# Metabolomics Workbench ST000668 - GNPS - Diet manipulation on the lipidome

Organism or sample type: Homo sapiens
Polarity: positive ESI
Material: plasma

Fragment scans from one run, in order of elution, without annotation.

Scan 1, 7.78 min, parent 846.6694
788.613(0.373)
773.650(1.000)
184.073(0.278)

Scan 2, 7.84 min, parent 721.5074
721.507(0.562)
712.587(0.260)
695.554(0.052)
680.569(0.063)
680.479(0.123)
677.547(0.034)
668.540(0.037)
663.450(1.000)
607.390(0.339)
580.537(0.054)
551.328(0.230)
495.263(0.234)
439.203(0.047)
370.356(0.177)
369.351(0.718)
367.337(0.047)
291.196(0.037)
59.064(0.070)

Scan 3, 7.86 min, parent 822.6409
822.642(1.000)
814.658(0.809)
813.682(0.045)
763.587(0.059)
762.574(0.158)
639.584(0.029)
638.581(0.093)
184.073(0.167)

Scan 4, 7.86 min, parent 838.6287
838.631(0.808)
822.641(1.000)
821.646(0.433)
814.680(0.211)
814.630(0.298)
813.678(0.030)
763.578(0.087)
762.577(0.100)
639.585(0.050)
638.580(0.051)
184.073(0.254)

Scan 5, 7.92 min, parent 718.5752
369.351(1.000)
259.239(0.057)
224.140(0.047)
215.183(0.035)
215.172(0.035)
203.181(0.055)
201.160(0.056)
189.159(0.033)
184.072(0.085)
175.149(0.177)
161.131(0.166)
149.131(0.067)
147.116(0.149)
135.116(0.090)
133.098(0.053)
131.084(0.050)
129.079(0.063)
119.084(0.077)

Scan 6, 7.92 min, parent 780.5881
780.585(1.000)
748.615(0.681)
721.475(0.033)
718.570(0.427)
700.557(0.024)
685.560(0.027)
683.542(0.023)
639.565(0.064)
607.563(0.262)
597.477(0.019)
484.284(0.019)
420.324(0.119)
389.305(0.020)
369.351(0.217)
361.272(0.193)
184.072(0.230)
59.063(0.017)

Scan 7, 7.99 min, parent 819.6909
819.689(0.147)
809.648(1.000)
809.579(0.035)
787.666(0.074)
750.574(0.287)
626.582(0.151)
184.073(0.023)

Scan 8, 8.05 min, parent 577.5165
577.514(0.097)
391.282(0.177)
369.348(0.070)
279.157(0.026)
209.083(0.065)
191.071(0.110)
167.033(0.135)
149.023(1.000)

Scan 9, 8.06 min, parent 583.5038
577.546(0.020)
577.516(0.513)
577.470(0.060)
391.293(0.041)
391.277(0.180)
391.265(0.025)
370.355(0.032)
369.349(0.092)
279.160(0.097)
209.092(0.030)
209.080(0.139)
191.070(0.159)
167.033(0.188)
161.140(0.032)
149.023(1.000)

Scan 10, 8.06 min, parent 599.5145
599.520(0.035)
577.584(0.186)
577.515(0.568)
391.283(0.569)
369.356(0.310)
279.160(0.302)
265.254(0.063)
239.238(0.119)
231.101(0.059)
209.079(0.343)
191.073(0.247)
167.032(0.325)
149.046(0.035)
149.022(1.000)
147.115(0.041)
59.063(0.697)

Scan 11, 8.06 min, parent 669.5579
612.554(0.129)
599.509(0.044)
577.516(1.000)
391.281(0.051)
369.350(0.104)
339.288(0.160)
313.272(0.157)
149.023(0.041)

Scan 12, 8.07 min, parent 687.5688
687.569(0.064)
669.561(0.090)
612.549(0.135)
599.512(0.040)
599.435(0.040)
577.516(1.000)
391.281(0.044)
369.351(0.269)
339.289(0.148)
313.272(0.161)
301.214(0.026)
279.158(0.024)
147.115(0.022)
